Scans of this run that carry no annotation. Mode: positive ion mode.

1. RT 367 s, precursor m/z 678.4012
365.129[3]
452.202[4]
452.238[3]
503.288[3]
513.185[3]
547.302[4]
565.311[22]
566.309[7]
660.404[3]
678.403[100]

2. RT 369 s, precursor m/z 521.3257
133.036[27]
150.057[58]
157.045[17]
157.065[39]
179.037[35]
207.053[15]
239.248[24]
256.264[100]
257.273[15]
388.290[18]

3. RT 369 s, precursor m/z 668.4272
231.170[14]
250.178[10]
264.197[16]
282.208[9]
323.231[14]
351.229[9]
420.251[13]
621.958[9]
622.032[100]
623.031[13]

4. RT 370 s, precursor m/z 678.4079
184.073[22]
256.142[14]
303.113[13]
452.264[16]
565.335[44]
566.315[16]
634.387[23]
655.340[14]
676.392[19]
678.401[100]

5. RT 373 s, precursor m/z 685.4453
231.170[50]
264.193[100]
294.241[48]
323.231[79]
333.218[83]
353.692[54]
354.188[48]
405.230[51]
420.254[99]
438.265[47]

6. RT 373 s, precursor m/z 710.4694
173.128[33]
245.190[12]
270.137[15]
292.227[100]
293.233[14]
361.256[20]
375.220[12]
379.265[14]
448.291[31]
652.389[12]

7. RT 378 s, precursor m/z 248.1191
121.072[31]
132.960[20]
141.014[45]
148.097[34]
157.041[23]
167.002[100]
185.014[28]
203.017[87]
221.031[47]
222.034[45]

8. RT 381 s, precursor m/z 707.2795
157.080[13]
243.090[11]
265.119[11]
267.106[14]
306.242[13]
365.127[100]
365.250[13]
366.151[34]
384.205[12]
384.800[11]

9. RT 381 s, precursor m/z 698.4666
159.113[27]
187.109[15]
231.166[12]
256.128[14]
294.244[100]
295.250[18]
363.267[34]
381.277[10]
432.287[22]
450.292[16]

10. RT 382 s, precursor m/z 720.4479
184.070[3]
187.093[4]
488.268[4]
490.295[6]
508.293[7]
561.337[4]
589.353[6]
607.367[29]
608.362[10]
720.451[100]

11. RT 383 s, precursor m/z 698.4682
159.106[23]
187.108[15]
231.170[14]
240.095[10]
256.128[26]
294.241[100]
295.240[18]
363.264[30]
432.282[23]
450.284[12]

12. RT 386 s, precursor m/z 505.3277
115.023[15]
130.035[15]
132.050[14]
133.032[28]
179.037[55]
232.070[16]
239.245[14]
256.265[100]
257.268[28]
388.290[13]

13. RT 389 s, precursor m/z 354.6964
95.081[95]
99.061[100]
113.076[95]
192.070[82]
272.191[88]
307.117[88]
315.147[82]
322.725[97]
340.217[83]
340.689[90]

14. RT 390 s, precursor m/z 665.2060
124.086[4]
187.115[4]
264.197[6]
354.703[14]
355.204[6]
420.253[5]
440.276[5]
622.031[100]
623.036[17]
663.413[6]

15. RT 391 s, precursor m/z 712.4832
173.131[42]
201.126[21]
245.191[17]
288.155[15]
294.246[100]
295.245[20]
363.264[36]
364.277[14]
381.284[17]
432.291[14]

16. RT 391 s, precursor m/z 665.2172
136.058[2]
264.186[2]
304.905[2]
330.683[2]
346.198[3]
354.689[11]
355.195[5]
409.254[2]
622.026[100]
623.025[13]

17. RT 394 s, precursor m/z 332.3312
95.059[2]
123.036[6]
180.064[9]
240.264[100]
241.233[3]
241.275[20]
251.211[5]
315.110[4]
329.088[3]

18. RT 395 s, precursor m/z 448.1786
155.029[15]
175.038[14]
181.060[22]
206.887[16]
312.128[20]
343.237[17]
344.074[14]
404.189[100]
404.268[15]
405.204[28]

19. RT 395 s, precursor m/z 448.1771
128.146[38]
179.007[29]
198.016[25]
210.052[34]
251.162[34]
258.088[44]
274.065[30]
311.951[29]
395.162[30]
404.196[100]

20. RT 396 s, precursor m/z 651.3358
113.058[3]
177.128[4]
315.206[3]
378.138[4]
391.178[3]
393.084[3]
480.209[3]
497.314[3]
520.116[3]
651.341[100]

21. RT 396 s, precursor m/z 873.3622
172.095[2]
404.189[10]
448.177[100]
449.181[26]
450.179[6]

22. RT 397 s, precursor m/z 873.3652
404.185[20]
405.181[3]
405.221[2]
448.179[100]
449.184[27]
450.179[10]

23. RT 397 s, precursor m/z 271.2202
130.159[100]
158.072[19]
162.088[15]
167.988[15]
172.109[12]
188.819[13]
199.103[12]
230.132[12]
246.008[18]
264.046[13]

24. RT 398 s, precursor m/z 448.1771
191.137[5]
232.045[6]
328.214[5]
359.932[4]
404.185[66]
405.126[4]
405.181[10]
406.204[4]
446.385[6]
448.173[100]

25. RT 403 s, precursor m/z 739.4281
136.121[3]
184.071[3]
187.114[3]
308.287[3]
337.280[3]
441.219[3]
448.173[4]
565.366[3]
599.516[5]
739.424[100]

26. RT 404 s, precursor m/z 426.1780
138.043[17]
219.012[25]
234.015[100]
247.001[36]
262.020[25]
312.265[17]
316.094[22]
316.119[18]
344.090[47]
345.084[20]

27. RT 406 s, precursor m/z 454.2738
159.014[15]
161.093[34]
194.055[14]
211.057[20]
238.093[12]
239.142[100]
253.115[11]
263.997[11]
339.154[21]
393.191[18]

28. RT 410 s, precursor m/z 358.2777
124.999[9]
135.081[9]
168.075[7]
190.100[8]
191.144[100]
192.147[10]
233.017[8]
271.983[7]
324.020[10]
356.266[8]

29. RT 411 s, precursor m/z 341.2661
123.104[6]
137.092[7]
180.066[10]
191.144[100]
192.143[15]
241.151[6]
243.157[6]
282.214[7]
325.223[7]
341.266[26]

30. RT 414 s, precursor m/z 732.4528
376.257[7]
377.247[14]
393.190[4]
506.284[5]
524.272[6]
619.361[12]
619.387[14]
620.370[14]
670.419[8]
732.449[100]

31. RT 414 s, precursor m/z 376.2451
136.114[25]
143.087[14]
144.009[7]
164.107[9]
185.115[7]
204.094[11]
224.919[7]
264.118[25]
316.227[21]
376.250[100]

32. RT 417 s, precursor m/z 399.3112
163.007[8]
263.076[7]
292.895[6]
298.967[8]
319.187[8]
320.191[14]
329.180[6]
333.172[8]
373.955[13]
399.313[100]

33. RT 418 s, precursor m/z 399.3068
138.134[7]
151.116[7]
195.028[8]
235.171[7]
259.036[8]
317.199[8]
320.221[8]
335.169[7]
371.963[7]
399.309[100]

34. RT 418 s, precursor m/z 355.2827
100.081[22]
101.046[21]
117.072[15]
133.064[35]
137.112[16]
200.125[15]
295.294[19]
297.116[15]
300.038[34]
355.285[100]

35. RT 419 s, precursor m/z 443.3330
123.032[11]
147.120[15]
169.106[11]
173.100[24]
209.020[13]
226.039[10]
229.147[9]
341.168[10]
383.225[12]
443.336[100]

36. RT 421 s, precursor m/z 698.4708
231.178[55]
256.131[45]
266.257[67]
294.254[100]
312.270[70]
353.282[46]
363.267[88]
381.285[58]
432.292[70]
450.303[86]

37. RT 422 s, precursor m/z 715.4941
184.073[51]
231.171[43]
256.136[67]
294.240[92]
363.260[71]
405.233[52]
450.301[100]
468.284[56]
468.324[45]
549.367[42]

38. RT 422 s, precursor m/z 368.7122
166.983[21]
245.082[9]
297.173[9]
306.200[12]
309.205[10]
311.105[13]
324.333[9]
339.111[9]
366.241[100]
367.137[10]

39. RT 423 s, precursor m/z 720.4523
184.074[7]
427.198[2]
428.211[2]
508.275[3]
508.316[7]
577.485[4]
607.366[17]
608.365[9]
702.422[4]
720.444[100]

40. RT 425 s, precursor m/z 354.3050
95.087[44]
99.065[78]
100.074[60]
105.078[40]
133.038[56]
133.065[100]
165.091[52]
201.112[49]
207.090[41]
266.058[61]

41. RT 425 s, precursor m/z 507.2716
165.101[11]
258.141[11]
261.003[14]
314.805[11]
336.188[16]
418.053[10]
421.992[10]
425.989[48]
505.342[10]
507.277[100]

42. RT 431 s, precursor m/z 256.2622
95.086[57]
102.089[58]
107.087[53]
110.102[55]
119.080[100]
145.107[38]
159.118[55]
187.144[44]
198.190[54]
225.126[42]

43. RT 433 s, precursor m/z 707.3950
184.074[16]
198.158[17]
250.973[13]
431.131[12]
479.335[14]
589.280[11]
675.451[11]
705.327[11]
705.418[13]
707.391[100]

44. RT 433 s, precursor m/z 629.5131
106.080[15]
237.231[20]
280.227[16]
299.276[30]
311.301[16]
353.147[18]
569.449[48]
569.495[49]
570.495[55]
629.515[100]

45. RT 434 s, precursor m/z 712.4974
245.186[71]
266.247[22]
270.150[48]
271.134[23]
294.241[100]
312.249[47]
363.269[38]
432.291[31]
450.303[41]
573.479[24]

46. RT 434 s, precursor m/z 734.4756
184.075[8]
312.308[8]
354.115[5]
382.160[5]
508.319[7]
603.384[6]
621.380[24]
621.426[13]
672.496[5]
734.470[100]

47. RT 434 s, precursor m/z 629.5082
144.079[23]
149.096[20]
175.091[25]
184.201[19]
299.271[25]
311.292[55]
551.486[36]
569.489[71]
570.481[47]
629.508[100]

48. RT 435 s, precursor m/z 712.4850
245.201[8]
270.142[10]
294.241[25]
363.264[8]
381.286[7]
432.271[7]
450.299[14]
708.419[53]
709.412[100]
710.416[34]

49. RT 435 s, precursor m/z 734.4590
97.064[30]
184.071[74]
185.076[33]
219.098[34]
305.263[31]
311.292[46]
312.287[46]
501.287[36]
508.281[44]
621.400[100]

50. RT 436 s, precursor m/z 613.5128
184.207[21]
236.239[32]
299.278[21]
311.282[14]
341.265[15]
359.287[21]
535.498[15]
553.480[100]
554.477[24]
554.516[19]

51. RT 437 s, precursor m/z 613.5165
236.238[23]
282.240[23]
299.275[29]
341.297[18]
342.281[19]
352.294[24]
370.285[20]
553.470[74]
554.488[39]
613.509[100]

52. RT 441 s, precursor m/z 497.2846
137.061[16]
140.076[17]
140.104[15]
206.993[16]
297.085[20]
308.102[16]
377.166[15]
435.254[23]
495.296[25]
497.278[100]

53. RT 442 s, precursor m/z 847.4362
146.070[68]
173.141[100]
222.894[80]
229.149[75]
299.251[78]
328.756[81]
453.187[75]
461.237[70]
607.437[74]
711.008[92]

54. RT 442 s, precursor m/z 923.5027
112.048[88]
189.120[80]
211.117[87]
250.101[72]
355.008[70]
419.132[81]
521.303[100]
644.064[80]
882.573[74]
921.965[72]

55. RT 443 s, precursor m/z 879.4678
133.078[4]
203.192[4]
305.011[3]
419.653[4]
627.803[5]
651.324[5]
717.458[4]
802.125[4]
877.353[4]
879.472[100]

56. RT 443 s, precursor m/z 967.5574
184.070[8]
234.891[8]
349.169[7]
351.216[11]
407.061[7]
562.262[10]
710.701[8]
733.527[8]
875.340[10]
967.566[100]

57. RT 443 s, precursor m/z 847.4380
139.040[8]
151.094[8]
289.173[8]
357.178[8]
404.664[8]
434.690[10]
674.335[9]
784.486[8]
788.516[8]
847.431[100]

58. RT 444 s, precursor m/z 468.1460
105.071[100]
209.098[10]
223.106[14]
287.144[29]
311.303[10]
364.083[59]
365.082[16]
368.351[31]
390.084[9]
468.144[60]

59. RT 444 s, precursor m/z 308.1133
107.085[11]
124.128[13]
125.099[15]
137.965[10]
157.102[10]
166.982[19]
167.995[100]
168.997[26]
237.149[10]
239.136[10]

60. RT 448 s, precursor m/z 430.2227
162.092[23]
182.018[22]
187.143[20]
191.133[43]
219.002[27]
220.006[21]
235.196[24]
301.082[27]
343.207[22]
430.219[100]

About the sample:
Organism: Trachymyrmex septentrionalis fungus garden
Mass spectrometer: maXis
Method: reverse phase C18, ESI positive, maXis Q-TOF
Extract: dichloromethane-methanol 2:1
Latitude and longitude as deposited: 33.08 N, 81.77 W
Material: fungus garden
Study: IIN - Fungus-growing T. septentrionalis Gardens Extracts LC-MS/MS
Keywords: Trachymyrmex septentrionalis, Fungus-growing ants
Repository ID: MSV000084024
